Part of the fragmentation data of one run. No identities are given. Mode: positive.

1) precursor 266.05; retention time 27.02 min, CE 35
Dominant, > 60 %: 249.06.

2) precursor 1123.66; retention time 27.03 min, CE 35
Trace, ≤ 5 %: 1037.66, 1095.61. Minor, 5–25 %: 994.59, 995.67, 1067.60, 1106.65, 1107.68. Major, 25–60 %: 1105.67. Dominant, > 60 %: 1065.61, 1066.61.

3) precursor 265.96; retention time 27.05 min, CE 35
Dominant, > 60 %: 249.14.

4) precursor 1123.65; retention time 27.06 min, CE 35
Trace, ≤ 5 %: 1095.67, 1107.84. Minor, 5–25 %: 994.62, 1067.63, 1105.64, 1106.68. Major, 25–60 %: 1066.65. Dominant, > 60 %: 1065.66.

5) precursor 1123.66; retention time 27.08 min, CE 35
Trace, ≤ 5 %: 1037.64, 1095.68, 1096.81. Minor, 5–25 %: 994.60, 995.62, 1067.64, 1105.71, 1106.74, 1107.68. Dominant, > 60 %: 1065.64, 1066.67.

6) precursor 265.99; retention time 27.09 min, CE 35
Dominant, > 60 %: 249.09.

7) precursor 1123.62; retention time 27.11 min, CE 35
Trace, ≤ 5 %: 863.44, 898.57, 995.62, 1037.63, 1095.63. Minor, 5–25 %: 994.66, 1067.70, 1106.69, 1107.65. Major, 25–60 %: 1105.67. Dominant, > 60 %: 1065.58, 1066.59.

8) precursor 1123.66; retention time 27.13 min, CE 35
Trace, ≤ 5 %: 995.64, 1037.74, 1095.69, 1107.75. Minor, 5–25 %: 994.54, 1067.67, 1105.66, 1106.68. Major, 25–60 %: 1066.62. Dominant, > 60 %: 1065.68.

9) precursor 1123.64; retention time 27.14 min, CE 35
Trace, ≤ 5 %: 1038.56, 1095.62. Minor, 5–25 %: 994.56, 995.60, 1067.68, 1106.66, 1107.76. Major, 25–60 %: 1105.65. Dominant, > 60 %: 1065.59, 1066.67.

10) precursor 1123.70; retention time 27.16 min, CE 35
Trace, ≤ 5 %: 995.59, 1037.64, 1095.61. Minor, 5–25 %: 994.56, 1067.68, 1105.65, 1106.66, 1107.70. Dominant, > 60 %: 1065.61, 1066.67.

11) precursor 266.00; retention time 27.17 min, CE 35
Dominant, > 60 %: 249.08.

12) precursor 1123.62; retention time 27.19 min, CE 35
Trace, ≤ 5 %: 995.60, 1095.58, 1107.71. Minor, 5–25 %: 994.62, 1067.65, 1105.69, 1106.68. Major, 25–60 %: 1066.66. Dominant, > 60 %: 1065.64.

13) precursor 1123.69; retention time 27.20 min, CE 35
Minor, 5–25 %: 994.60, 995.63, 1067.70, 1095.66, 1106.67, 1107.75. Major, 25–60 %: 1105.64. Dominant, > 60 %: 1065.58, 1066.64.

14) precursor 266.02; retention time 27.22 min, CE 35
Dominant, > 60 %: 249.14.

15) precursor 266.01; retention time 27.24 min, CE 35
Dominant, > 60 %: 249.05.

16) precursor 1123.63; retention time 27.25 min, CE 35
Trace, ≤ 5 %: 995.54, 1037.66, 1038.65, 1095.67, 1107.70. Minor, 5–25 %: 994.56, 1067.65, 1106.73. Major, 25–60 %: 1105.69. Dominant, > 60 %: 1065.68, 1066.64.

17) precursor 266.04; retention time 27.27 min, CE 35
Dominant, > 60 %: 249.06.

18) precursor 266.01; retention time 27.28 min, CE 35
Dominant, > 60 %: 249.03.

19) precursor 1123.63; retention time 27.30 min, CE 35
Trace, ≤ 5 %: 995.59, 1037.64, 1095.63, 1107.71. Minor, 5–25 %: 994.58, 1067.65, 1105.67, 1106.67. Major, 25–60 %: 1066.65. Dominant, > 60 %: 1065.65.

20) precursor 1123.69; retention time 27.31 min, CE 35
Trace, ≤ 5 %: 863.49, 995.54, 1037.53, 1107.60. Minor, 5–25 %: 994.65, 1067.61, 1105.66, 1106.68. Major, 25–60 %: 1066.64. Dominant, > 60 %: 1065.64.

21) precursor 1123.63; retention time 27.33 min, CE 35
Trace, ≤ 5 %: 1037.64, 1095.61. Minor, 5–25 %: 994.65, 1067.61, 1105.67, 1106.64, 1107.53. Major, 25–60 %: 1066.61. Dominant, > 60 %: 1065.65.

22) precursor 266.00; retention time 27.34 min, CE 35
Dominant, > 60 %: 249.09.

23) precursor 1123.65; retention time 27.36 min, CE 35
Trace, ≤ 5 %: 863.48, 1037.72, 1095.68. Minor, 5–25 %: 994.57, 995.62, 1067.67, 1105.66, 1106.64, 1107.78. Major, 25–60 %: 1066.64. Dominant, > 60 %: 1065.65.

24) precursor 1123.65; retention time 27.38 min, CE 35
Trace, ≤ 5 %: 995.52, 1037.69, 1107.75. Minor, 5–25 %: 994.57, 1067.67, 1105.65, 1106.69. Dominant, > 60 %: 1065.64, 1066.64.

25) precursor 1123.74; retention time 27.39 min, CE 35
Trace, ≤ 5 %: 863.47, 995.69, 1037.60, 1095.61. Minor, 5–25 %: 994.68, 1067.63, 1106.67, 1107.62. Major, 25–60 %: 1105.66. Dominant, > 60 %: 1065.61, 1066.67.

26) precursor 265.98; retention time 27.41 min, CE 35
Dominant, > 60 %: 249.04.

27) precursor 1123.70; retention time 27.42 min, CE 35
Trace, ≤ 5 %: 995.65, 1037.64, 1095.55. Minor, 5–25 %: 994.63, 1067.65, 1105.67, 1106.65, 1107.69. Major, 25–60 %: 1066.66. Dominant, > 60 %: 1065.59.

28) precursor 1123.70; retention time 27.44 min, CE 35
Trace, ≤ 5 %: 863.44, 995.58, 1037.72, 1095.62. Minor, 5–25 %: 994.55, 1067.68, 1106.63, 1107.76. Major, 25–60 %: 1105.69. Dominant, > 60 %: 1065.65, 1066.65.

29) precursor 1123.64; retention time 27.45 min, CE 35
Trace, ≤ 5 %: 995.60, 1037.66, 1095.67, 1107.86. Minor, 5–25 %: 994.55, 1067.64, 1105.66, 1106.68. Major, 25–60 %: 1066.65. Dominant, > 60 %: 1065.67.

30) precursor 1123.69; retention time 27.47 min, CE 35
Trace, ≤ 5 %: 995.61, 1037.61, 1095.61, 1107.62. Minor, 5–25 %: 994.60, 1067.61, 1105.63, 1106.63. Dominant, > 60 %: 1065.59, 1066.60.

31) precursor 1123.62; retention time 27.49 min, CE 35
Trace, ≤ 5 %: 995.57, 1037.70, 1095.68, 1107.70. Minor, 5–25 %: 994.58, 1067.71, 1105.68, 1106.72. Major, 25–60 %: 1066.65. Dominant, > 60 %: 1065.66.

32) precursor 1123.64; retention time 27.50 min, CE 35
Trace, ≤ 5 %: 995.59, 1037.65, 1095.59. Minor, 5–25 %: 994.56, 1067.63, 1106.62, 1107.71. Major, 25–60 %: 1105.66. Dominant, > 60 %: 1065.64, 1066.62.

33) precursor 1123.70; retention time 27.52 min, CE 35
Trace, ≤ 5 %: 1037.58, 1038.64, 1095.63. Minor, 5–25 %: 994.56, 995.57, 1067.60, 1105.67, 1106.64, 1107.78. Dominant, > 60 %: 1065.58, 1066.62.

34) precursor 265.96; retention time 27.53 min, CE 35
Dominant, > 60 %: 249.04.

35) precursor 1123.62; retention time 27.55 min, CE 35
Trace, ≤ 5 %: 995.54, 1037.65, 1038.61, 1095.61, 1107.79. Minor, 5–25 %: 994.63, 1067.71, 1105.67, 1106.67. Major, 25–60 %: 1066.66. Dominant, > 60 %: 1065.65.

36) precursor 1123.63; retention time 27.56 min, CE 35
Trace, ≤ 5 %: 1037.65, 1095.56. Minor, 5–25 %: 994.60, 995.58, 1067.73, 1105.64, 1106.67, 1107.69. Dominant, > 60 %: 1065.58, 1066.61.

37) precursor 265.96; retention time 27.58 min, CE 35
Dominant, > 60 %: 249.06.

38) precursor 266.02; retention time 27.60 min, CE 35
Dominant, > 60 %: 249.05.

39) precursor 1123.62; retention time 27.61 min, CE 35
Trace, ≤ 5 %: 1037.70, 1095.57, 1096.64, 1107.80. Minor, 5–25 %: 994.53, 995.55, 1067.67, 1105.66, 1106.65. Major, 25–60 %: 1066.65. Dominant, > 60 %: 1065.61.

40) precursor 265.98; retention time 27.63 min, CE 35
Dominant, > 60 %: 249.05.

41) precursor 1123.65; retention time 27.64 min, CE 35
Trace, ≤ 5 %: 1037.69, 1095.69, 1107.58. Minor, 5–25 %: 994.58, 995.61, 1067.69, 1105.66, 1106.68. Dominant, > 60 %: 1065.64, 1066.64.

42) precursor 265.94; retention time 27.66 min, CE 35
Dominant, > 60 %: 249.09.

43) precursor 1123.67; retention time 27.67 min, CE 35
Trace, ≤ 5 %: 863.50, 1096.70. Minor, 5–25 %: 994.61, 995.52, 1067.61, 1106.62, 1107.53. Major, 25–60 %: 1066.59, 1105.62. Dominant, > 60 %: 1065.58.

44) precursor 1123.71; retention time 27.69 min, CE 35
Trace, ≤ 5 %: 995.59, 1037.66, 1095.52. Minor, 5–25 %: 994.66, 1067.65, 1106.63, 1107.72. Major, 25–60 %: 1105.62. Dominant, > 60 %: 1065.61, 1066.59.

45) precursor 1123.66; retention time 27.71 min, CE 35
Trace, ≤ 5 %: 995.53, 1037.67, 1095.64, 1107.74. Minor, 5–25 %: 994.54, 1067.62, 1105.67, 1106.68. Major, 25–60 %: 1066.65. Dominant, > 60 %: 1065.66.

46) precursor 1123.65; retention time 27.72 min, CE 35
Trace, ≤ 5 %: 863.61, 995.54, 1037.61, 1095.60, 1107.87. Minor, 5–25 %: 994.55, 1067.76, 1105.68, 1106.69. Dominant, > 60 %: 1065.66, 1066.67.

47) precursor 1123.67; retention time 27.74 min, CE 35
Trace, ≤ 5 %: 995.60, 1037.71, 1107.81. Minor, 5–25 %: 994.58, 1067.65, 1105.69, 1106.66. Dominant, > 60 %: 1065.67, 1066.64.

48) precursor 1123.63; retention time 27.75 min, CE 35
Trace, ≤ 5 %: 995.64, 1037.59. Minor, 5–25 %: 994.58, 1067.61, 1095.66, 1105.68, 1106.65, 1107.81. Major, 25–60 %: 1066.64. Dominant, > 60 %: 1065.65.

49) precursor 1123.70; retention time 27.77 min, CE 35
Trace, ≤ 5 %: 995.64, 1037.64, 1095.70, 1107.79. Minor, 5–25 %: 994.62, 1067.64, 1105.63, 1106.68. Dominant, > 60 %: 1065.62, 1066.61.

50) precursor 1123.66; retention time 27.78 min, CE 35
Trace, ≤ 5 %: 995.67, 1037.66, 1038.58, 1095.69. Minor, 5–25 %: 994.55, 1067.71, 1105.66, 1106.71, 1107.73. Dominant, > 60 %: 1065.66, 1066.66.

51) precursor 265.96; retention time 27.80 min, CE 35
Dominant, > 60 %: 249.02.

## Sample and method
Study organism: Lotus japonicus
Instrument: LTQ-FT (Thermo Fisher Scientific)
Sample: tissue: leaf; ecotype: MG-20; organism: Lotus japonicus
Title: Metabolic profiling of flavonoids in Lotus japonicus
